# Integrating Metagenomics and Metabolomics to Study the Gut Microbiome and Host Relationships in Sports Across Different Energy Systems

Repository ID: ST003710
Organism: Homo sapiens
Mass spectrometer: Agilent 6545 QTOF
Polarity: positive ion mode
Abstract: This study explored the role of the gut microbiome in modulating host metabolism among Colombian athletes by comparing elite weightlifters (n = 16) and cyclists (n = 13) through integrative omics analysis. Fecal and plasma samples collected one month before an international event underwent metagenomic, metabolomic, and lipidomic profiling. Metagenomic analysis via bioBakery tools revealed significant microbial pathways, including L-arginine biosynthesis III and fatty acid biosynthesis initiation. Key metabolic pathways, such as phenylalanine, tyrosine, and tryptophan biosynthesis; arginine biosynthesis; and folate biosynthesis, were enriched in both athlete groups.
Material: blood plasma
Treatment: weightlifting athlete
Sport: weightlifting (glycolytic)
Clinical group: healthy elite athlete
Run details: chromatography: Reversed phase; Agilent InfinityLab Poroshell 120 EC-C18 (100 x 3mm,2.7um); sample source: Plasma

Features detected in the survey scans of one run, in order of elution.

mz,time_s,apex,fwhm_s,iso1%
72.946,289,2.3e3,91,-
302.197,290,1.5e3,5,-
548.328,296,3.1e3,4,-
99.958,299,1.4e3,191,-
679.511,300,5.7e3,4,37
165.055,303,1.6e3,6,-
100.957,304,1.6e3,12,-
114.055,305,1.4e3,12,-
592.356,306,4.0e3,4,-
444.244,307,2.5e3,4,-
396.802,314,2.2e3,3,-
636.380,315,3.8e3,4,-
102.013,316,1.3e3,10,-
488.270,320,4.2e3,4,26
601.266,322,5.0e3,4,34
680.406,323,2.2e3,4,33
286.202,327,8.7e3,4,20
97.008,328,2.0e3,6,-
300.146,331,7.9e3,4,26
299.139,331,5.9e3,5,-
568.244,331,4.2e3,3,-
279.142,331,3.7e3,3,-
293.138,331,3.4e3,4,-
532.297,331,3.4e3,4,-
287.138,331,3.1e3,3,-
225.104,331,1.6e3,3,-
285.124,332,5.4e3,3,-
584.263,332,3.7e3,4,-
583.255,332,3.6e3,4,-
286.202,334,5.4e3,7,-
156.974,335,1.7e3,5,-
113.964,338,2.2e3,8,-
576.323,341,5.3e3,4,31
118.943,346,1.4e3,20,-
84.938,346,1.4e3,6,-
72.946,348,2.0e3,87,-
620.349,349,6.0e3,4,28
77.941,351,1.7e3,8,-
312.217,354,3.7e3,3,-
286.202,354,3.1e3,3,-
